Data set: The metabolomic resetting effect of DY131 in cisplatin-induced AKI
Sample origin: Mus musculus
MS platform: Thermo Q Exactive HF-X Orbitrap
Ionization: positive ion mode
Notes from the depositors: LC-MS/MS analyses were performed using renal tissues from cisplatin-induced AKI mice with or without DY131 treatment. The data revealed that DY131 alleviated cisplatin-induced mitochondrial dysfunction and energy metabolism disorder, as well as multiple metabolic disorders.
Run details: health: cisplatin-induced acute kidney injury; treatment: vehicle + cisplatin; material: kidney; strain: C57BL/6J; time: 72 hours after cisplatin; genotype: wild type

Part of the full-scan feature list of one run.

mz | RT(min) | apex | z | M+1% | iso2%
133.1 | 0.37 | 9.9e5 | - | - | -
429.4 | 0.38 | 4.5e5 | 1 | 36 | -
369.3 | 0.43 | 6.8e5 | - | - | -
134.1 | 0.47 | 2.6e7 | 1 | 9 | -
175.1 | 0.47 | 1.0e6 | 1 | 12 | -
132.0 | 0.47 | 9.6e5 | - | - | -
106.1 | 0.47 | 4.7e5 | - | - | -
812.7 | 0.50 | 5.6e5 | 1 | 70 | -
610.2 | 0.50 | 5.3e5 | - | - | -
682.5 | 0.52 | 3.1e6 | 1 | 42 | -
663.4 | 0.52 | 2.8e6 | 1 | 44 | 15
730.5 | 0.52 | 2.3e6 | 1 | 49 | 28
337.3 | 0.52 | 2.0e6 | - | - | -
385.3 | 0.52 | 1.8e6 | 1 | 27 | -
684.6 | 0.52 | 1.6e6 | 1 | 47 | 27
658.5 | 0.52 | 1.1e6 | 1 | 43 | -
706.5 | 0.52 | 7.8e5 | - | - | -
536.2 | 0.52 | 7.8e5 | 1 | 47 | -
197.1 | 0.52 | 5.3e5 | 1 | 12 | -
311.2 | 0.52 | 5.1e5 | - | - | -
371.2 | 0.52 | 4.4e5 | - | - | -
429.4 | 0.53 | 1.3e6 | - | - | -
446.4 | 0.53 | 1.1e6 | 1 | 31 | -
718.6 | 0.53 | 1.1e6 | 1 | 44 | 18
430.4 | 0.53 | 9.4e5 | - | - | -
313.3 | 0.53 | 5.8e5 | 1 | 27 | -
459.3 | 0.53 | 4.5e5 | - | - | -
369.3 | 0.55 | 4.5e6 | - | - | -
538.5 | 0.56 | 4.2e6 | 1 | 36 | -
376.3 | 0.56 | 3.4e6 | - | - | -
628.6 | 0.56 | 2.9e6 | 1 | 39 | 29
646.6 | 0.56 | 2.6e6 | 1 | 49 | -
262.2 | 0.56 | 1.8e6 | 1 | 21 | -
282.3 | 0.56 | 1.7e6 | - | - | -
393.3 | 0.56 | 1.3e6 | - | - | -
602.6 | 0.56 | 1.1e6 | - | - | -
546.5 | 0.56 | 6.7e5 | - | - | -
626.6 | 0.56 | 6.1e5 | - | - | -
644.6 | 0.56 | 5.6e5 | 1 | 42 | -
621.6 | 0.56 | 4.3e5 | - | - | -
518.5 | 0.58 | 1.4e7 | 1 | 34 | -
520.5 | 0.58 | 6.9e6 | 1 | 38 | -
144.1 | 0.58 | 5.9e6 | - | - | -
537.5 | 0.58 | 3.1e6 | - | - | -
280.3 | 0.58 | 1.5e6 | 1 | 19 | -
264.3 | 0.58 | 9.0e5 | 1 | 20 | -
256.3 | 0.58 | 6.6e5 | 1 | 15 | -
298.3 | 0.59 | 1.7e6 | - | - | -
163.9 | 0.59 | 6.0e5 | - | - | -
165.9 | 0.59 | 5.8e5 | - | - | -
294.2 | 0.59 | 5.8e5 | - | - | -
297.3 | 0.59 | 5.4e5 | - | - | -
279.2 | 0.59 | 5.3e5 | - | - | -
385.3 | 0.61 | 4.5e7 | 1 | 27 | 3
884.5 | 0.61 | 7.2e6 | 1 | 57 | -
146.1 | 0.61 | 4.8e6 | - | - | -
361.3 | 0.61 | 4.0e6 | - | - | -
180.1 | 0.61 | 2.4e6 | - | - | -
228.2 | 0.61 | 1.4e6 | 1 | 14 | -
120.1 | 0.61 | 1.2e6 | - | - | -
91.1 | 0.61 | 7.9e5 | - | - | -
860.5 | 0.61 | 7.5e5 | - | - | -
118.1 | 0.61 | 7.3e5 | - | - | -
363.3 | 0.61 | 6.6e5 | - | - | -
86.1 | 0.61 | 5.7e5 | - | - | -
337.3 | 0.62 | 2.2e7 | 1 | 22 | -
339.3 | 0.62 | 1.0e7 | 1 | 23 | -
288.3 | 0.62 | 6.6e6 | 1 | 19 | -
577.5 | 0.62 | 5.5e6 | 1 | 42 | -
316.3 | 0.62 | 2.9e6 | - | - | -
391.3 | 0.62 | 1.9e6 | - | - | -
408.4 | 0.62 | 1.3e6 | - | - | -
132.1 | 0.62 | 1.2e6 | - | - | -
435.4 | 0.62 | 1.1e6 | - | - | -
208.2 | 0.62 | 7.4e5 | - | - | -
773.5 | 0.62 | 6.4e5 | - | - | -
599.5 | 0.62 | 6.3e5 | - | - | -
155.1 | 0.62 | 6.2e5 | - | - | -
102.1 | 0.62 | 5.1e5 | - | - | -
792.6 | 0.64 | 8.8e7 | 1 | 49 | 18
818.6 | 0.64 | 2.4e7 | 1 | 50 | 19
816.6 | 0.64 | 8.2e6 | - | - | -
790.6 | 0.64 | 5.2e6 | 1 | 50 | -
184.1 | 0.64 | 1.4e6 | - | - | -
856.6 | 0.64 | 8.1e5 | - | - | -
806.6 | 0.65 | 6.1e7 | 1 | 53 | -
810.6 | 0.65 | 1.6e7 | 1 | 48 | 18
834.6 | 0.65 | 9.3e6 | 1 | 50 | -
832.6 | 0.65 | 8.4e6 | 1 | 55 | -
768.6 | 0.65 | 7.8e6 | 1 | 47 | 20
830.6 | 0.65 | 6.4e6 | 1 | 51 | -
766.6 | 0.65 | 4.7e6 | 1 | 51 | -
836.6 | 0.65 | 4.1e6 | 1 | 42 | -
804.5 | 0.65 | 2.2e6 | - | - | -
764.6 | 0.65 | 1.5e6 | - | - | -
774.5 | 0.65 | 1.4e6 | 1 | 52 | -
750.5 | 0.65 | 1.3e6 | 1 | 44 | -
778.6 | 0.65 | 1.3e6 | - | - | -
748.5 | 0.65 | 1.2e6 | 1 | 58 | -
776.6 | 0.65 | 7.7e5 | - | - | -
772.5 | 0.65 | 6.5e5 | - | - | -
782.6 | 0.67 | 2.7e7 | 1 | 46 | -
784.6 | 0.67 | 1.1e7 | 1 | 43 | -
781.6 | 0.67 | 7.7e5 | - | - | -
752.6 | 0.67 | 4.9e5 | - | - | -
385.3 | 0.74 | 2.5e6 | 1 | 28 | -
337.3 | 0.79 | 4.3e6 | 1 | 19 | -
339.3 | 0.79 | 1.9e6 | 1 | 22 | -
122.1 | 0.80 | 1.8e6 | - | - | -
104.1 | 0.80 | 1.4e6 | - | - | -
173.1 | 0.83 | 5.3e5 | 1 | 14 | -
134.1 | 0.85 | 1.1e6 | - | - | -
90.1 | 0.86 | 1.3e6 | 1 | 3 | -
175.1 | 0.86 | 8.1e5 | 1 | 12 | -
295.1 | 0.92 | 7.3e5 | - | - | -
757.6 | 0.92 | 4.3e5 | - | - | -
108.1 | 0.94 | 1.3e7 | 1 | 5 | -
125.1 | 0.94 | 2.4e6 | - | - | -
316.3 | 0.95 | 9.8e5 | 1 | 21 | -
87.1 | 0.95 | 5.8e5 | - | - | -
288.3 | 0.98 | 2.8e6 | 1 | 21 | -
134.1 | 1.00 | 5.5e6 | 1 | 6 | -
744.6 | 1.00 | 2.0e6 | 1 | 50 | -
123.1 | 1.01 | 4.8e8 | 1 | 6 | -
164.1 | 1.01 | 3.5e6 | - | - | -
119.1 | 1.01 | 1.9e6 | - | - | -
854.6 | 1.01 | 1.2e6 | 1 | 64 | -
274.3 | 1.01 | 1.0e6 | - | - | -
127.1 | 1.01 | 6.4e5 | - | - | -
96.0 | 1.01 | 4.9e5 | - | - | -
758.6 | 1.03 | 2.3e7 | 1 | 46 | -
760.6 | 1.03 | 9.2e6 | 1 | 40 | 12
122.7 | 1.03 | 1.0e6 | - | - | -
246.2 | 1.03 | 4.4e5 | - | - | -
282.3 | 1.03 | 4.4e5 | - | - | -
818.6 | 1.04 | 1.1e7 | 1 | 51 | 23
816.6 | 1.04 | 3.3e6 | 1 | 60 | -
734.6 | 1.04 | 3.2e6 | 1 | 51 | 11
732.6 | 1.04 | 1.6e6 | 1 | 37 | -
577.5 | 1.04 | 1.5e6 | 1 | 45 | -
788.6 | 1.04 | 1.4e6 | - | - | -
774.5 | 1.04 | 1.1e6 | 1 | 45 | -
746.6 | 1.04 | 8.9e5 | 1 | 46 | -
120.1 | 1.04 | 8.7e5 | - | - | -
97.0 | 1.04 | 5.5e5 | - | - | -
834.6 | 1.06 | 4.0e6 | 1 | 58 | -
832.6 | 1.06 | 3.5e6 | 1 | 53 | -
830.6 | 1.06 | 2.5e6 | 1 | 53 | -
130.1 | 1.06 | 9.6e5 | - | - | -
790.6 | 1.07 | 2.0e6 | - | - | -
184.1 | 1.07 | 6.8e5 | - | - | -
776.6 | 1.07 | 4.2e5 | - | - | -
145.0 | 1.09 | 1.3e6 | - | - | -
792.6 | 1.12 | 3.0e7 | 1 | 48 | 18
86.1 | 1.15 | 6.4e5 | - | - | -
772.5 | 1.15 | 4.3e5 | - | - | -
812.6 | 1.16 | 1.0e6 | - | - | -
111.1 | 1.30 | 1.4e7 | - | - | -
110.1 | 1.31 | 1.2e6 | - | - | -
97.0 | 1.34 | 4.8e5 | - | - | -
147.1 | 1.36 | 1.0e6 | - | - | -
724.5 | 1.36 | 1.0e6 | 1 | 51 | -
837.6 | 1.36 | 5.5e5 | - | - | -
83.1 | 1.36 | 4.3e5 | - | - | -
780.5 | 1.37 | 9.1e5 | - | - | -
750.5 | 1.37 | 9.0e5 | 1 | 41 | -
112.1 | 1.37 | 6.8e5 | - | - | -
804.5 | 1.37 | 6.2e5 | - | - | -
282.3 | 1.39 | 5.4e6 | 1 | 21 | -
300.3 | 1.39 | 4.3e6 | 1 | 20 | -
153.1 | 1.42 | 4.6e6 | 1 | 14 | -
177.1 | 1.42 | 7.8e5 | - | - | -
280.3 | 1.45 | 3.5e6 | 1 | 19 | -
299.2 | 1.45 | 6.0e5 | - | - | -
791.6 | 1.49 | 6.4e5 | - | - | -
161.1 | 1.49 | 5.8e5 | - | - | -
250.1 | 1.54 | 2.0e6 | 1 | 10 | -
298.1 | 1.57 | 3.4e6 | - | - | -
136.1 | 1.58 | 1.3e6 | - | - | -
151.1 | 1.61 | 7.6e5 | - | - | -
128.1 | 1.63 | 4.4e6 | - | - | -
795.6 | 1.63 | 9.4e5 | - | - | -
87.1 | 1.66 | 6.9e5 | - | - | -
97.0 | 1.73 | 4.6e5 | - | - | -
101.1 | 1.79 | 4.5e5 | - | - | -
781.6 | 1.91 | 4.5e5 | - | - | -
246.2 | 1.93 | 4.4e5 | - | - | -
113.1 | 2.00 | 9.8e5 | - | - | -
762.6 | 2.02 | 8.6e5 | - | - | -
184.1 | 2.02 | 5.4e5 | - | - | -
789.6 | 2.02 | 4.3e5 | - | - | -
302.3 | 2.16 | 4.2e5 | - | - | -
762.6 | 2.17 | 1.1e6 | - | - | -
740.5 | 2.20 | 1.7e6 | 1 | 46 | -
786.6 | 2.22 | 6.7e6 | 1 | 46 | 20
744.6 | 2.22 | 2.2e6 | 1 | 46 | -
756.6 | 2.23 | 1.3e6 | 1 | 53 | -
746.6 | 2.26 | 9.7e5 | - | - | -
789.6 | 2.29 | 5.1e5 | - | - | -
758.6 | 2.34 | 2.6e7 | 1 | 45 | -
760.6 | 2.34 | 1.1e7 | 1 | 43 | 11
742.5 | 2.34 | 7.9e5 | - | - | -
730.5 | 2.34 | 5.3e5 | 1 | 39 | -
732.6 | 2.35 | 2.2e6 | - | - | -
145.0 | 2.35 | 1.1e6 | - | - | -
147.0 | 2.35 | 5.6e5 | - | - | -
733.6 | 2.41 | 9.3e5 | - | - | -
734.6 | 2.46 | 8.4e6 | 1 | 46 | 11
716.5 | 2.46 | 4.8e5 | 1 | 44 | -
706.5 | 2.47 | 5.3e5 | 1 | 42 | -
235.1 | 2.47 | 4.3e5 | 1 | 12 | -
150.1 | 2.49 | 4.7e5 | - | - | -
87.1 | 2.50 | 6.8e5 | - | - | -
97.0 | 2.55 | 4.9e5 | - | - | -
204.1 | 2.56 | 9.3e5 | - | - | -
181.0 | 2.56 | 8.4e5 | - | - | -
137.0 | 2.56 | 5.2e5 | - | - | -
151.1 | 2.59 | 6.5e5 | - | - | -
95.1 | 2.59 | 4.2e5 | - | - | -
154.1 | 2.61 | 3.7e6 | 1 | 7 | -
385.3 | 2.61 | 7.7e5 | 1 | 25 | -
139.1 | 2.61 | 5.1e5 | - | - | -
864.6 | 2.62 | 4.2e5 | 1 | 53 | -
878.6 | 2.64 | 1.4e6 | 1 | 51 | 27
816.6 | 2.65 | 8.3e6 | 1 | 54 | -
854.6 | 2.65 | 3.8e6 | 1 | 51 | 22
814.6 | 2.67 | 2.1e6 | - | - | -
318.3 | 2.67 | 5.9e5 | - | - | -
774.5 | 2.68 | 4.4e6 | 1 | 49 | -
790.6 | 2.70 | 5.4e6 | 1 | 50 | -
750.5 | 2.70 | 3.7e6 | 1 | 46 | -
772.5 | 2.70 | 2.1e6 | 1 | 47 | -
752.6 | 2.70 | 1.6e6 | 1 | 47 | -
818.6 | 2.71 | 3.2e7 | 1 | 56 | 22
834.6 | 2.71 | 1.5e7 | 1 | 53 | -
832.6 | 2.71 | 1.2e7 | 1 | 54 | -
748.5 | 2.71 | 4.2e6 | 1 | 42 | -
830.6 | 2.73 | 8.5e6 | 1 | 53 | -
792.6 | 2.74 | 1.2e8 | 1 | 49 | 16
810.6 | 2.74 | 2.5e7 | 1 | 48 | 15
724.5 | 2.74 | 4.4e6 | 1 | 43 | -
806.6 | 2.76 | 9.6e7 | 1 | 51 | 27
778.6 | 2.76 | 1.6e6 | 1 | 60 | -
768.6 | 2.77 | 1.7e7 | 1 | 46 | 28
782.6 | 2.79 | 7.7e7 | 1 | 48 | -
766.5 | 2.79 | 1.0e7 | 1 | 48 | -
780.5 | 2.79 | 5.0e6 | 1 | 49 | -
836.6 | 2.79 | 4.3e6 | 1 | 57 | 15
726.5 | 2.79 | 1.1e6 | 1 | 52 | -
625.5 | 2.79 | 6.6e5 | - | - | -
627.5 | 2.80 | 8.0e5 | 1 | 48 | -
784.6 | 2.82 | 5.1e7 | 1 | 47 | -
786.6 | 2.82 | 4.0e7 | 1 | 43 | 19
764.5 | 2.82 | 4.6e6 | 1 | 50 | -
700.5 | 2.82 | 5.5e5 | - | - | -
740.5 | 2.83 | 9.2e6 | 1 | 46 | -
599.5 | 2.83 | 8.3e5 | 1 | 38 | -
754.5 | 2.83 | 8.0e5 | - | - | -
758.6 | 2.85 | 1.6e8 | 1 | 45 | -
760.6 | 2.85 | 7.2e7 | 1 | 40 | 10
744.6 | 2.85 | 1.3e7 | 1 | 40 | -
746.6 | 2.85 | 5.4e6 | 1 | 51 | -
757.6 | 2.85 | 3.6e6 | - | - | -
184.1 | 2.85 | 1.7e6 | - | - | -
732.6 | 2.88 | 1.3e7 | 1 | 44 | -
742.5 | 2.88 | 4.0e6 | 1 | 47 | -
734.6 | 2.89 | 6.2e7 | 1 | 43 | 10
730.5 | 2.89 | 3.3e6 | - | - | -
720.6 | 2.89 | 1.5e6 | 1 | 50 | -
702.5 | 2.89 | 6.7e5 | - | - | -
139.1 | 2.89 | 4.4e5 | - | - | -
716.5 | 2.91 | 4.4e6 | 1 | 41 | 28
575.5 | 2.91 | 6.1e5 | 1 | 37 | -
704.5 | 2.91 | 5.8e5 | - | - | -
199.0 | 2.91 | 5.7e5 | - | - | -
706.5 | 2.92 | 5.4e6 | 1 | 36 | 9
764.6 | 2.92 | 2.1e6 | 1 | 39 | -
774.6 | 2.92 | 6.6e5 | 1 | 39 | -
692.6 | 2.92 | 5.8e5 | - | - | -
122.1 | 2.94 | 7.5e5 | - | - | -
139.1 | 2.94 | 4.8e5 | - | - | -
257.1 | 2.94 | 4.4e5 | - | - | -
111.1 | 2.97 | 5.2e6 | 1 | 8 | -
181.0 | 2.97 | 2.4e6 | - | - | -
222.1 | 2.97 | 1.0e6 | - | - | -
165.1 | 2.97 | 6.6e5 | 1 | 15 | -
87.1 | 2.98 | 5.3e5 | - | - | -
154.1 | 2.98 | 4.3e5 | - | - | -
866.6 | 3.03 | 3.0e6 | 1 | 49 | 21
137.0 | 3.06 | 7.0e8 | 1 | 5 | -
273.1 | 3.06 | 1.3e7 | 1 | 12 | -
178.1 | 3.06 | 5.1e6 | - | - | -
136.6 | 3.06 | 2.3e6 | - | - | -
175.0 | 3.06 | 1.5e6 | - | - | -
113.7 | 3.06 | 8.8e5 | - | - | -
838.6 | 3.06 | 6.8e5 | - | - | -
200.0 | 3.06 | 5.4e5 | - | - | -
114.1 | 3.07 | 2.7e8 | 1 | 4 | -
250.1 | 3.07 | 2.0e7 | 1 | 10 | -
227.1 | 3.07 | 8.3e6 | - | - | -
159.0 | 3.07 | 4.4e6 | - | - | -
110.0 | 3.07 | 1.3e6 | - | - | -
119.0 | 3.09 | 1.1e6 | - | - | -
295.1 | 3.09 | 8.4e5 | - | - | -
268.1 | 3.10 | 1.6e8 | 1 | 10 | 1
136.1 | 3.12 | 4.5e7 | - | - | -
404.1 | 3.12 | 2.6e6 | 1 | 17 | -
713.1 | 3.15 | 1.9e6 | - | - | -
711.1 | 3.15 | 1.6e6 | - | - | -
717.1 | 3.15 | 8.3e5 | - | - | -
709.1 | 3.15 | 8.2e5 | - | - | -
126.0 | 3.15 | 5.9e5 | - | - | -
168.0 | 3.15 | 4.2e5 | - | - | -
715.1 | 3.16 | 1.5e6 | - | - | -
338.0 | 3.16 | 4.4e5 | - | - | -
198.0 | 3.22 | 6.9e5 | - | - | -
331.2 | 3.24 | 2.4e6 | 1 | 19 | -
87.1 | 3.27 | 5.9e5 | - | - | -
472.3 | 3.30 | 7.5e5 | 1 | 35 | -
701.6 | 3.31 | 7.1e6 | 1 | 43 | -
128.1 | 3.31 | 4.0e6 | - | - | -
226.1 | 3.31 | 2.1e6 | 1 | 11 | -
222.1 | 3.31 | 1.7e6 | - | - | -
112.1 | 3.31 | 1.6e6 | - | - | -
181.0 | 3.33 | 4.4e6 | 1 | 8 | -
448.3 | 3.33 | 4.1e6 | 1 | 29 | -
199.0 | 3.33 | 6.0e5 | - | - | -
428.4 | 3.34 | 3.1e6 | 1 | 27 | -
165.1 | 3.34 | 1.2e6 | - | - | -
426.4 | 3.36 | 3.2e6 | 1 | 24 | -
317.2 | 3.36 | 5.5e5 | - | - | -
811.7 | 3.38 | 6.3e6 | 1 | 52 | -
813.7 | 3.38 | 4.5e6 | 1 | 47 | -
175.1 | 3.38 | 1.1e6 | - | - | -
799.7 | 3.38 | 4.2e5 | 1 | 39 | 20
424.3 | 3.39 | 2.8e6 | 1 | 28 | -
809.7 | 3.39 | 1.0e6 | 1 | 38 | -
122.1 | 3.39 | 7.4e5 | - | - | -
198.1 | 3.39 | 6.8e5 | 1 | 17 | -
400.3 | 3.41 | 4.7e6 | 1 | 23 | -
159.1 | 3.41 | 2.9e6 | - | - | -
785.6 | 3.41 | 2.6e6 | 1 | 52 | 25
257.0 | 3.41 | 2.5e6 | - | - | -
162.1 | 3.41 | 6.1e5 | 1 | 15 | -
249.1 | 3.41 | 4.6e5 | - | - | -
336.1 | 3.41 | 4.2e5 | - | - | -
166.1 | 3.42 | 1.0e7 | 1 | 6 | -
164.1 | 3.42 | 4.2e6 | - | - | -
398.3 | 3.42 | 8.2e5 | 1 | 26 | -
757.6 | 3.42 | 7.9e5 | - | - | -
145.0 | 3.42 | 6.1e5 | - | - | -
126.1 | 3.42 | 5.9e5 | - | - | -
759.6 | 3.42 | 5.6e5 | - | - | -
450.3 | 3.44 | 4.9e5 | - | - | -
190.0 | 3.45 | 4.7e6 | 1 | 9 | -
729.6 | 3.45 | 1.4e6 | 1 | 39 | -
731.6 | 3.45 | 1.3e6 | 1 | 48 | -
196.1 | 3.45 | 8.1e5 | - | - | -
372.3 | 3.47 | 8.8e5 | 1 | 20 | -
703.6 | 3.48 | 6.3e7 | 1 | 43 | 10
701.6 | 3.48 | 2.5e7 | 1 | 42 | -
184.1 | 3.48 | 4.6e6 | 1 | 6 | -
725.6 | 3.48 | 5.9e5 | 1 | 48 | -
391.8 | 3.48 | 5.3e5 | - | - | -
689.6 | 3.50 | 1.2e6 | 1 | 48 | -
568.3 | 3.51 | 4.2e6 | - | - | -
142.0 | 3.51 | 2.9e6 | - | - | -
675.5 | 3.51 | 7.5e5 | 1 | 48 | -
124.0 | 3.51 | 7.0e5 | - | - | -
206.0 | 3.53 | 2.0e6 | 1 | 12 | -
544.3 | 3.54 | 7.3e6 | 1 | 30 | 9
569.3 | 3.54 | 3.1e6 | 1 | 22 | -
506.4 | 3.54 | 1.4e6 | 1 | 30 | -
522.4 | 3.57 | 1.1e7 | - | - | -
520.3 | 3.57 | 8.0e6 | - | - | -
504.3 | 3.57 | 5.1e5 | - | - | -
627.5 | 3.59 | 8.7e6 | 1 | 41 | 10
128.1 | 3.59 | 4.2e6 | - | - | -
904.6 | 3.59 | 3.1e6 | 1 | 51 | 16
480.3 | 3.59 | 2.8e6 | 1 | 24 | -
625.5 | 3.59 | 2.4e6 | 1 | 43 | -
887.6 | 3.59 | 1.6e6 | 1 | 46 | -
651.5 | 3.59 | 9.3e5 | 1 | 49 | -
902.6 | 3.59 | 8.7e5 | 1 | 58 | -
885.5 | 3.59 | 4.3e5 | 1 | 42 | -
520.3 | 3.60 | 2.5e7 | 1 | 26 | -
623.5 | 3.60 | 1.3e6 | - | - | -
466.3 | 3.60 | 1.0e6 | - | - | -
900.6 | 3.60 | 4.5e5 | - | - | -
496.3 | 3.62 | 2.8e7 | - | - | -
464.3 | 3.62 | 2.7e6 | 1 | 26 | -
599.5 | 3.62 | 1.7e6 | 1 | 45 | -
100.1 | 3.62 | 7.0e5 | - | - | -
552.4 | 3.62 | 6.2e5 | - | - | -
876.6 | 3.62 | 5.0e5 | - | - | -
502.3 | 3.63 | 3.8e6 | 1 | 26 | -
361.3 | 3.63 | 1.0e6 | 1 | 24 | -
601.5 | 3.63 | 8.9e5 | 1 | 39 | -
538.4 | 3.63 | 8.5e5 | - | - | -
550.4 | 3.63 | 7.6e5 | 1 | 30 | -
